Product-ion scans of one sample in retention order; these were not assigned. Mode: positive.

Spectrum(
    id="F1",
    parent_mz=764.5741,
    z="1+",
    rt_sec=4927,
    mz_values=np.array([187.0853,507.3444,508.4893,516.3713,519.5479,565.6666,578.5984,579.7477,605.7764,623.6566,624.7985,640.8019,660.6821,665.1149,674.9471,676.8696,679.6438,680.4519,703.1050,704.5503,705.6479,706.4559,721.4686,722.5261,746.2009,746.8756,747.7262,756.8120]),
    intensity_values=np.array([18,16,12,13,12,11,17,12,49,39,18,36,15,12,21,20,16,14,13,32,48,25,100,13,17,92,65,11])
)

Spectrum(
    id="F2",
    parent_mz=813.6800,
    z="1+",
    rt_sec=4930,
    mz_values=np.array([184.0538,184.8527,208.0452,209.0717,390.2340,482.5255,584.9528,605.7260,606.7548,628.6409,629.7677,631.2316,659.7957,667.4178,670.8344,715.7660,725.9528,726.7074,728.8372,739.8743,753.8035,754.6711,755.7524,770.9255,777.5848,779.5964,795.8762,796.7449]),
    intensity_values=np.array([100,4,8,1,1,2,2,2,9,7,2,2,2,3,1,6,3,9,10,2,5,9,2,2,2,2,30,4])
)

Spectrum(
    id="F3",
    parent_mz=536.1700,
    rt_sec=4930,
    mz_values=np.array([149.0448,167.0554,221.0843,223.0633,239.0944,281.0509,297.0820,299.0615,302.9077,304.9043,320.9192,322.9144,326.9657,341.0176,344.9759,355.0681,358.8435,359.0283,415.0362,417.8568,419.8529,433.8521,434.8590,451.8621,476.8698,477.8710,494.8828,503.1063]),
    intensity_values=np.array([38,14,8,9,7,51,3,100,4,2,11,5,2,7,11,2,5,15,55,31,2,3,5,9,72,3,2,12])
)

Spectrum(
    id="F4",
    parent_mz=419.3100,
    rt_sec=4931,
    mz_values=np.array([91.0539,117.0698,123.0418,123.1163,137.0576,149.0233,197.0786,335.8308,359.8326,360.8385,377.8437,378.8494]),
    intensity_values=np.array([2,20,2,1,2,23,2,2,4,100,2,4])
)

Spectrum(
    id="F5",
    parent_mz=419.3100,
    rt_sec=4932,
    mz_values=np.array([71.0635,85.1078,117.0758,127.1185,149.1049,166.9693,211.1366,221.2161,271.2108,275.1553,287.2568,289.2576,293.2022,297.2133,301.2407,307.3152,331.3351,345.1661,359.0936,360.1024,361.2589,363.2837,375.4417,377.2482,378.2306,383.4676,401.3753,402.2758]),
    intensity_values=np.array([4,16,5,42,20,3,4,10,5,100,3,5,24,19,3,4,3,5,15,5,7,3,3,5,4,5,49,12])
)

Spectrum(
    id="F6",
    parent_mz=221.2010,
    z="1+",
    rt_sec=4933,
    mz_values=np.array([83.0946,86.1047,103.1127,117.1372,121.1207,124.1455,125.1680,148.0794,153.1964,161.2016,163.2056,165.0921,165.9969,177.1666,179.1770,180.1459,190.0768,193.1609,193.9464,203.1672,204.0569]),
    intensity_values=np.array([1,1,2,7,2,2,6,8,2,13,7,15,1,3,6,9,2,5,2,100,21])
)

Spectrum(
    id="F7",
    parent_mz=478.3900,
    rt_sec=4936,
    mz_values=np.array([106.8995,112.9974,127.1669,185.9828,197.8313,199.7976,263.7075,263.9014,272.3316,281.9146,304.9035,322.9148,337.2754,359.8461,360.8385,394.8425,418.8553,419.8522,427.2321,436.8496,437.8622]),
    intensity_values=np.array([1,1,1,1,1,1,1,2,1,2,11,30,2,2,26,2,13,100,1,2,4])
)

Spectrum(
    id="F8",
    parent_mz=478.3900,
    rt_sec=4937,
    mz_values=np.array([325.1411,329.0647,333.3829,344.2202,350.2653,360.3104,360.9225,364.1633,377.3482,389.2038,391.4525,393.7192,407.3301,415.4498,416.4048,418.2607,419.2314,420.1875,421.3447,435.3425,436.2743,437.1345,442.3239,447.3822,459.7545,460.4626,461.3678,470.0283]),
    intensity_values=np.array([5,5,5,5,5,12,13,6,6,6,7,8,9,12,6,50,24,25,5,16,10,8,7,10,11,100,52,16])
)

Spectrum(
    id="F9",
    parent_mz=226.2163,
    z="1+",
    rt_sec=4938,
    mz_values=np.array([86.1209,100.1162,123.1377,126.1326,141.1519,150.1524,151.0907,166.1280,167.1837,168.0785,169.2104,181.1975,182.2296,184.2167,185.1152,191.2336,192.2119,193.2113,198.0883,209.1868,210.2254]),
    intensity_values=np.array([38,19,2,2,13,21,1,71,100,11,2,1,3,13,1,2,2,1,3,12,1])
)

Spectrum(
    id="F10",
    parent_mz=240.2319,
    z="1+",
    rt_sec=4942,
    mz_values=np.array([100.0891,124.1276,138.1042,141.1108,142.1592,143.1691,164.2050,169.1035,180.1878,181.1756,181.9310,197.2226,198.1673,209.9671,212.1724,222.1503,223.1743]),
    intensity_values=np.array([42,1,1,6,1,1,5,1,6,100,3,1,5,1,1,10,6])
)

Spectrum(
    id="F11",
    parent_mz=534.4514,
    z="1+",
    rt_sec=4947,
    mz_values=np.array([269.2368,335.3590,350.3412,372.2707,393.3813,415.9088,416.9193,418.4936,434.1500,449.3497,450.2544,458.4682,459.3892,473.7283,474.8008,476.0797,477.4929,488.5788,489.7336,490.7463,491.7969,498.3979,499.4265,504.4991,507.4385,516.4714,517.3626,518.1520]),
    intensity_values=np.array([7,9,7,7,12,25,18,11,18,13,8,9,6,52,87,31,11,7,9,14,12,12,14,9,6,100,75,9])
)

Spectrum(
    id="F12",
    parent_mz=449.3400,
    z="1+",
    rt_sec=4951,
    mz_values=np.array([85.1116,99.1369,239.1637,261.2016,287.3511,289.3375,290.2719,291.3255,294.2806,307.3620,308.3317,309.2943,347.1778,361.2793,364.3679,374.8936,377.4379,389.3956,390.2950,391.2574,403.3499,405.4479,406.2424,413.3781,414.4053,431.4999,432.5007,433.2188]),
    intensity_values=np.array([15,11,9,6,8,29,50,66,8,11,17,32,13,10,8,6,21,53,19,28,11,12,13,16,7,100,31,15])
)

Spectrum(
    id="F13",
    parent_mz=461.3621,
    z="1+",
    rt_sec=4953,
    mz_values=np.array([83.0859,85.0923,99.1001,141.1404,149.0115,155.1403,255.1667,288.3322,289.2339,289.9017,303.0615,307.1771,321.2483,329.3274,340.2071,343.2587,356.3168,376.1529,387.2359,401.0782,402.1340,403.2912,417.0446,418.2181,419.3210,443.3086,444.2496,452.8893]),
    intensity_values=np.array([5,25,24,50,7,44,4,13,100,4,66,25,26,5,5,5,5,7,8,31,10,14,9,8,6,65,22,9])
)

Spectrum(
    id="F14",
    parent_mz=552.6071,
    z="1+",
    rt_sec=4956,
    mz_values=np.array([296.3263,496.3970,534.7004,535.7056]),
    intensity_values=np.array([48,14,100,53])
)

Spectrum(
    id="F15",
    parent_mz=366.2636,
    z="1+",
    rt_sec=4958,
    mz_values=np.array([164.1276,221.1522,238.2564,239.2201,244.0889,252.2524,264.1558,278.3199,280.1799,281.1989,284.3349,290.2948,305.2224,306.2406,307.2836,308.2073,309.2581,320.3160,321.2295,322.2483,323.1693,324.1213,325.0706,330.2793,331.3207,339.3141,348.2405,349.2871]),
    intensity_values=np.array([6,4,4,7,4,4,8,4,4,6,4,5,6,27,5,10,4,7,12,8,11,5,4,4,9,6,100,37])
)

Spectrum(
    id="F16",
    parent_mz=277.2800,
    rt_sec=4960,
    mz_values=np.array([108.0459,132.0781,146.1201,146.8085,175.1643,203.0864,217.1574,218.0240,219.1133,220.1977,221.2100,232.1723,233.1833,235.1501,259.2187,260.1555]),
    intensity_values=np.array([1,38,100,4,1,5,3,2,3,1,2,1,2,4,13,5])
)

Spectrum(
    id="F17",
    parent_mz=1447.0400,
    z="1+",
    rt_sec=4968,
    mz_values=np.array([576.6252,600.2874,787.8339,843.6774,844.5608,846.6567,853.5552,854.6648,868.8030,870.6874,871.7375,872.7129,873.9402,897.9154,899.6805,900.6323,924.6765,1080.8029,1166.2338,1193.0319,1318.8468,1347.4272,1349.8499,1358.8716,1389.8580,1405.1213,1409.6295,1429.2792]),
    intensity_values=np.array([8,11,11,10,17,5,46,54,6,17,90,100,5,11,7,15,6,9,9,7,7,7,8,10,11,5,7,55])
)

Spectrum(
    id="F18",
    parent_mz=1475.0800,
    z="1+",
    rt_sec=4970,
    mz_values=np.array([603.5608,604.5835,605.6150,718.7545,746.5186,849.6908,853.6362,854.6334,871.5637,872.6705,874.7021,880.4924,881.5835,882.6063,897.4093,899.6548,900.6725,901.9293,1148.1017,1218.2068,1292.5204,1387.4519,1401.3212,1416.0021,1416.6263,1429.8470,1456.7520,1458.9047]),
    intensity_values=np.array([9,5,7,6,6,6,29,34,83,100,9,14,36,44,5,80,55,10,7,8,7,13,5,13,5,5,15,7])
)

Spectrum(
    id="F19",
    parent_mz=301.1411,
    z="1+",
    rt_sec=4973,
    mz_values=np.array([122.0748,123.1012,125.1380,131.0613,155.1170,173.2214,184.2245,186.1435,189.0727,197.1815,214.1426,216.8852,227.2018,229.1458,231.2242,237.2446,241.2463,242.1188,245.1726,255.2396,257.2271,259.2083,265.1908,269.2776,272.0482,273.3151,283.1255,284.0561]),
    intensity_values=np.array([9,4,5,4,5,6,5,4,4,6,7,4,4,6,5,5,34,5,16,14,20,29,5,16,7,9,100,33])
)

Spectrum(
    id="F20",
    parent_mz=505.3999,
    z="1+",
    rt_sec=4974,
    mz_values=np.array([181.1922,281.0822,283.0495,319.0923,364.3750,373.4410,389.2304,399.4750,405.3346,417.2502,418.0974,419.0739,420.0677,420.9920,431.3066,445.5453,446.5329,447.3870,450.5172,459.6726,462.1773,463.2788,464.1890,469.5222,487.5131,488.4612,489.1957,497.1312]),
    intensity_values=np.array([9,9,12,5,8,5,5,7,5,11,6,5,14,11,9,39,8,18,6,8,10,10,10,17,100,16,11,14])
)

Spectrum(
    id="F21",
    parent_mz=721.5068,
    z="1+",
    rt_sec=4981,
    mz_values=np.array([184.1180,401.3201,571.5828,575.7855,590.6158,595.0072,595.6555,597.6818,606.6233,623.6949,627.7263,629.0780,636.6207,641.4827,659.5439,660.5731,661.5110,662.3909,663.6019,664.5490,678.9570,679.7080,680.3191,685.5341,686.3159,702.7546,703.9824,704.6953]),
    intensity_values=np.array([65,13,15,16,13,28,44,42,31,18,16,14,17,16,13,14,55,14,30,14,13,16,13,31,13,31,100,35])
)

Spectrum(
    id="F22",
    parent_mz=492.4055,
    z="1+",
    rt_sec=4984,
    mz_values=np.array([171.0308,343.2986,363.2462,374.1821,376.3058,379.1831,388.2198,393.4015,407.3559,415.1430,416.4012,418.3221,427.3927,429.2263,432.0899,433.1972,433.8413,434.5003,447.4199,448.1891,449.3225,450.3612,451.3970,456.5310,457.5438,474.3082,475.4050,483.9964]),
    intensity_values=np.array([3,4,5,4,3,6,3,4,11,3,4,3,4,4,42,13,3,15,100,4,4,4,3,6,4,61,38,5])
)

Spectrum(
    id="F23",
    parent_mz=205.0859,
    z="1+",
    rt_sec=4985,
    mz_values=np.array([96.1228,105.9578,115.8968,124.8722,135.1172,149.1317,163.0090]),
    intensity_values=np.array([66,65,63,70,100,89,76])
)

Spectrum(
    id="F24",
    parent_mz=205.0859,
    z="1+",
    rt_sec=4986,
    mz_values=np.array([95.1126,104.0962,109.0435,131.0114,135.1323,146.8773,148.1036,148.9765,156.1493,158.0989,161.1514,162.1290,162.9760,163.9579,187.1375,188.1163]),
    intensity_values=np.array([3,7,4,4,4,13,7,100,5,4,8,4,60,12,44,36])
)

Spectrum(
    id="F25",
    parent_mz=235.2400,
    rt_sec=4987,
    mz_values=np.array([91.0544,95.0855,105.0335,118.1226,123.0807,123.1167,132.1382,132.9628,133.1013,156.9988,175.1122,175.1480,175.9828,179.1068,193.0204,193.1201,207.0805,217.0973,217.1208,217.1573,217.1949]),
    intensity_values=np.array([2,1,4,100,1,1,2,2,1,3,1,1,1,3,16,1,4,1,1,2,4])
)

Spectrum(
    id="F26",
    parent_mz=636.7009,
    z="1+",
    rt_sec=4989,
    mz_values=np.array([576.5071,577.3055,578.4591,581.3875,618.7916,619.7413,620.5076]),
    intensity_values=np.array([10,8,6,18,100,80,7])
)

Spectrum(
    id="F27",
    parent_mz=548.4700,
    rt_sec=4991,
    mz_values=np.array([106.8794,106.8840,125.9608,184.0728,264.2682,378.7227,400.3085,420.1387,472.9307,474.8753,531.6537,548.4676]),
    intensity_values=np.array([24,21,21,36,42,26,22,29,23,28,22,100])
)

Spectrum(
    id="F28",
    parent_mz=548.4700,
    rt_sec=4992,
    mz_values=np.array([306.2154,362.2737,418.3900,419.4287,445.0327,459.6738,462.3511,463.4191,472.3875,475.5436,477.3590,481.0539,487.6821,488.3953,489.3753,490.3183,491.4001,494.5200,502.5360,503.4843,504.2954,506.3628,512.4749,513.4841,520.3228,530.5509,531.4278,532.1689]),
    intensity_values=np.array([7,5,7,7,6,7,7,10,7,43,6,6,8,36,22,14,8,5,6,6,11,7,6,8,8,100,72,23])
)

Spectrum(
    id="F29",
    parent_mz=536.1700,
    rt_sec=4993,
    mz_values=np.array([149.0447,167.0554,221.0839,223.0634,225.0424,239.0946,281.0510,297.0820,299.0616,302.9080,320.9190,322.9147,326.9655,341.0175,344.9760,358.8430,359.0283,392.8488,415.0363,417.8567,419.8526,433.8511,434.8600,451.8618,476.8699,477.8710,494.8805,503.1065]),
    intensity_values=np.array([36,12,8,8,2,7,54,2,100,5,10,5,2,7,11,6,15,3,55,28,2,4,6,10,72,3,2,12])
)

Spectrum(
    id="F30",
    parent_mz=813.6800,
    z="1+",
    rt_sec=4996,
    mz_values=np.array([184.0485,184.8407,208.0118,208.9310,390.3431,419.1576,444.3822,459.3603,531.6503,539.3408,606.7084,627.7434,628.7190,630.8665,690.4958,710.1279,715.6520,725.7043,726.6580,728.7102,739.8334,752.0424,753.6163,754.6866,755.7562,771.5514,795.8418,796.7509]),
    intensity_values=np.array([100,4,10,2,2,1,1,1,1,1,9,2,6,1,1,2,4,1,14,9,1,1,8,8,3,1,43,4])
)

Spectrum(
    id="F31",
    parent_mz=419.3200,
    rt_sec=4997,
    mz_values=np.array([91.0540,109.1012,117.0698,123.0417,137.0571,149.0232,167.0340,197.0793,302.9244,335.8323,345.1471,359.8360,360.8387,377.8418,378.8513,401.2951]),
    intensity_values=np.array([2,2,19,3,1,20,2,1,1,2,1,3,100,1,3,1])
)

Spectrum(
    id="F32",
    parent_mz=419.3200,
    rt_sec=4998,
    mz_values=np.array([117.0930,123.1228,125.9841,127.0711,149.0957,167.0035,221.2122,232.2307,261.2258,271.2904,274.1376,275.1854,285.1429,287.2548,289.2222,291.2509,293.2552,297.3001,301.0582,359.2851,360.1671,361.2742,361.9348,363.3900,375.2815,383.3792,401.3382,402.3452]),
    intensity_values=np.array([5,2,2,47,21,3,11,2,5,2,4,100,4,4,4,2,39,24,3,20,4,9,3,3,5,5,50,7])
)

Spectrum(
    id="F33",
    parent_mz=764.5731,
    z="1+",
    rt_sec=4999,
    mz_values=np.array([184.0672,185.1053,547.5852,551.6790,552.6721,579.6921,603.6525,605.6843,623.5923,627.7311,640.7950,646.8004,664.6498,674.2715,676.7673,679.7366,680.4143,688.0669,703.1792,704.4009,705.4390,706.6456,718.8435,721.7188,729.9077,734.8020,746.7908,747.8077]),
    intensity_values=np.array([13,13,19,12,14,13,15,39,21,27,13,12,21,19,14,16,18,12,18,44,38,25,22,47,46,12,100,25])
)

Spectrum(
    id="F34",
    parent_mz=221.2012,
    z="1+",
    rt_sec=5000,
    mz_values=np.array([86.0521,93.1026,95.1213,102.0628,119.1521,129.0786,133.0422,135.0500,137.1755,143.1276,146.1071,148.9917,151.1278,157.1891,161.0685,163.1111,164.1124,165.1593,177.1117,178.0836,179.0665,180.0321,185.1304,191.1501,193.0646,203.1359,204.0926,221.2030]),
    intensity_values=np.array([5,3,3,3,4,6,7,3,6,5,4,4,3,4,21,4,15,10,13,4,13,7,4,5,17,100,15,12])
)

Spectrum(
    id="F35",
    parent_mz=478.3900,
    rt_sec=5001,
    mz_values=np.array([167.9932,169.1629,210.7715,263.9011,281.9149,301.8430,304.9037,322.9149,359.8430,360.8383,378.4604,412.0391,418.8551,419.8524,437.8640]),
    intensity_values=np.array([3,1,1,2,2,1,14,31,3,28,1,1,12,100,4])
)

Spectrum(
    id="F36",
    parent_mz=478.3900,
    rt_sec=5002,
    mz_values=np.array([280.1965,283.0573,321.3970,334.9926,337.2614,360.0692,360.9290,365.3623,371.3054,379.1370,380.3778,393.4044,394.1958,397.4391,405.4091,418.1410,419.0797,420.0713,432.2019,433.2873,434.2058,435.3310,436.3651,447.4178,459.4027,460.3587,461.3259,462.4283]),
    intensity_values=np.array([10,7,7,15,8,20,29,11,10,10,11,11,7,9,7,77,56,49,12,21,9,9,24,7,9,100,91,11])
)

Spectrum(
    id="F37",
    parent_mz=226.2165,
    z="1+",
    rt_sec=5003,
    mz_values=np.array([113.1317,127.1421,141.1006,142.0327,148.1826,150.0676,151.1442,152.1083,155.0741,164.1929,165.1534,166.1080,167.1152,168.1470,180.1310,182.2233,183.2017,184.1044,185.0271,198.2063,208.1501,209.1662,223.2321]),
    intensity_values=np.array([3,3,13,2,1,16,1,3,4,2,1,57,100,8,1,2,1,11,2,2,37,14,1])
)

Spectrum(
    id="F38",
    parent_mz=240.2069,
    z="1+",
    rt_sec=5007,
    mz_values=np.array([69.0916,100.1092,114.1439,141.1085,142.0537,143.1721,155.0976,161.8977,164.2138,180.1763,181.1819,182.2184,196.1913,198.1984,222.1732,223.1533,240.2069]),
    intensity_values=np.array([1,45,1,7,1,1,2,1,5,6,100,1,3,5,16,7,1])
)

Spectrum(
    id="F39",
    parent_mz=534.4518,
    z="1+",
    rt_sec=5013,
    mz_values=np.array([133.0356,358.8611,361.0401,389.8946,391.3264,415.9611,416.9717,418.6843,419.8494,433.3948,433.9956,449.3665,456.5531,458.3333,459.4129,460.6632,473.6863,474.5433,488.2312,489.6697,490.5462,492.3015,498.2888,506.6064,515.7905,516.6943,517.5342,518.3719]),
    intensity_values=np.array([6,6,6,6,7,22,7,11,5,6,9,17,8,9,6,8,12,70,9,8,18,17,12,5,11,100,74,6])
)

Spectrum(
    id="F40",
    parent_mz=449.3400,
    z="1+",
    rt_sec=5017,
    mz_values=np.array([141.1492,142.1560,143.1624,149.0281,289.3293,290.1270,291.1985,307.2386,308.3037,309.3206,331.3698,335.2696,348.6890,365.2462,371.3821,373.4534,375.3665,388.6676,389.3899,391.3822,393.2561,405.4071,406.4254,407.3052,413.4615,431.3474,432.4150,433.1870]),
    intensity_values=np.array([34,25,19,8,24,40,42,13,11,14,10,7,8,10,7,10,18,15,44,29,10,14,8,11,40,100,38,23])
)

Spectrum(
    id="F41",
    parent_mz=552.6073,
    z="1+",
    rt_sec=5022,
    mz_values=np.array([296.3413,297.2929,496.3863,534.7129,535.7001]),
    intensity_values=np.array([47,8,10,100,49])
)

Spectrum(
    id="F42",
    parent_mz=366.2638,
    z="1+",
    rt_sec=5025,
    mz_values=np.array([161.1219,170.1055,194.1937,203.1661,216.1812,218.1429,226.2076,237.0695,238.1684,252.3023,265.3146,278.1366,279.1170,280.1603,281.2088,303.8645,306.1826,307.3126,308.1920,320.9656,322.3548,324.1559,331.3062,337.3899,339.1370,348.2398,349.2950,357.7605]),
    intensity_values=np.array([5,4,9,5,6,5,4,6,6,6,4,6,12,6,6,10,40,6,20,15,8,21,6,6,8,100,40,4])
)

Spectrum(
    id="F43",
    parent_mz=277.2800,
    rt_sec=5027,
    mz_values=np.array([95.0396,132.1314,146.1601,147.1483,173.1557,178.9339,189.2116,193.1836,203.1706,203.8214,219.1868,221.2665,231.2216,233.2280,235.1924,235.8488,259.2320,260.1915,277.2816]),
    intensity_values=np.array([1,33,100,1,1,1,1,1,4,1,3,2,3,1,3,1,21,3,1])
)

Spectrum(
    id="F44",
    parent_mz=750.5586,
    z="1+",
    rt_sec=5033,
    mz_values=np.array([164.0452,361.3105,364.2935,390.2158,412.3714,441.4913,459.2160,518.1326,579.6257,580.8297,587.6165,604.7041,609.6984,626.7202,627.7149,632.8135,652.7369,663.7250,665.8208,674.7201,690.1586,690.8518,692.7513,707.6406,708.7229,714.1185,732.6597,733.6715]),
    intensity_values=np.array([3,3,3,15,12,3,3,3,3,3,3,4,9,30,6,3,15,5,3,5,7,8,3,100,3,4,27,7])
)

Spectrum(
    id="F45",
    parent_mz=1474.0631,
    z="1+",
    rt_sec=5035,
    mz_values=np.array([575.6464,576.6166,603.6384,745.7892,774.6965,848.6239,853.6002,854.6409,855.7694,871.7435,872.6971,881.8026,882.6650,898.6605,899.6908,900.6978,901.5680,981.7272,1126.2981,1171.1320,1192.8234,1221.2218,1390.3152,1414.9236,1417.9919,1457.1149,1457.9570,1458.5880]),
    intensity_values=np.array([11,17,20,6,12,6,27,25,14,76,100,37,41,7,52,77,7,6,7,8,17,10,7,10,11,23,9,9])
)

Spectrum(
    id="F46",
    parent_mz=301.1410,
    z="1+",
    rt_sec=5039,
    mz_values=np.array([129.1264,161.1882,171.1096,174.0107,176.1773,182.1729,183.1982,185.1954,189.1221,199.0639,205.2090,213.1064,225.2654,227.2610,230.2663,240.2162,241.2074,243.3083,245.1486,256.2987,257.2848,259.1089,259.8804,265.2725,266.3255,283.3012,284.1491,293.7319]),
    intensity_values=np.array([5,8,5,6,12,5,10,5,12,9,5,8,6,6,9,38,62,23,12,13,13,31,7,8,4,100,30,5])
)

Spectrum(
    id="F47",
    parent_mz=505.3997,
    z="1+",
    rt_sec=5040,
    mz_values=np.array([259.9345,281.2542,282.2123,283.1448,311.3535,357.2934,361.3669,373.2757,381.4363,403.6508,415.1025,416.1848,417.2642,418.1541,420.7066,428.3859,431.3888,445.2857,446.1430,447.3989,462.2815,463.2722,469.4244,470.3445,473.4257,487.5945,488.7728,496.9048]),
    intensity_values=np.array([5,9,9,37,5,7,5,12,6,7,6,5,14,6,12,8,6,37,18,13,7,10,14,10,5,100,6,29])
)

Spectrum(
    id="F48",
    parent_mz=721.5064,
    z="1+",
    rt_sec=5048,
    mz_values=np.array([184.0674,533.5524,551.2656,575.9213,580.6191,595.4727,597.6140,602.6018,603.5234,604.4938,606.7592,623.7050,624.6256,634.6838,636.2170,647.6736,649.4772,658.6282,661.4032,662.3715,663.5458,677.3857,678.3113,683.7941,685.6025,702.7573,703.7100,704.7220]),
    intensity_values=np.array([51,15,12,25,37,44,58,17,12,27,23,19,12,14,33,14,14,18,100,33,21,21,14,15,33,47,90,63])
)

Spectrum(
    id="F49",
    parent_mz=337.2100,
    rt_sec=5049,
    mz_values=np.array([111.1369,159.0745,170.1124,179.1536,180.2010,193.2061,197.2239,209.1224,231.2202,236.0530,237.2845,241.2868,247.3008,249.3154,253.1403,263.2195,265.2984,266.2999,277.2473,278.1477,279.2588,293.0378,295.3068,301.3140,305.2470,310.3254,319.3132,320.2834]),
    intensity_values=np.array([4,4,3,5,4,7,7,6,4,4,4,4,4,6,4,8,6,5,28,6,13,13,25,14,4,3,100,17])
)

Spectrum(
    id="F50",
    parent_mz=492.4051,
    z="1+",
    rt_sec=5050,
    mz_values=np.array([343.3702,377.3546,378.3967,388.1240,390.3126,391.1458,393.3141,401.3873,405.3790,408.1689,417.1675,418.1432,420.2573,429.4396,431.3351,432.2162,433.2696,434.1943,435.3279,447.3465,448.1943,449.2942,457.5300,464.4846,474.3825,475.4019,483.1083,484.3329]),
    intensity_values=np.array([4,4,4,4,4,3,11,5,5,4,5,7,6,4,5,46,26,17,10,100,7,4,11,5,79,25,7,17])
)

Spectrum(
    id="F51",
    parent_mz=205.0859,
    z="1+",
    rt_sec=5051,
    mz_values=np.array([106.8974,135.1163,149.1325,151.1045,161.8154,177.8752,187.1115]),
    intensity_values=np.array([88,100,87,62,53,60,64])
)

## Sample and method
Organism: Homo sapiens
Acquired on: LTQ Orbitrap Velos
Study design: Lipidomics of primary human airway epithelial cells infected with recombinant icMERS-CoV or mock-treated, sampled over a 0 to 48 h time course. The design compares infected with time-matched mock cells to define the host lipid response.
Sample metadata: method: lipidomics, positive mode, LC-MS/MS, LTQ Orbitrap Velos; extract: MPLEx chloroform/methanol, lipid phase; material: primary human airway epithelial cells; treatment: icMERS-CoV infection; time: 12 h
Project: Primary human airway epithelial cells lipidome response to an icMERS coronavirus
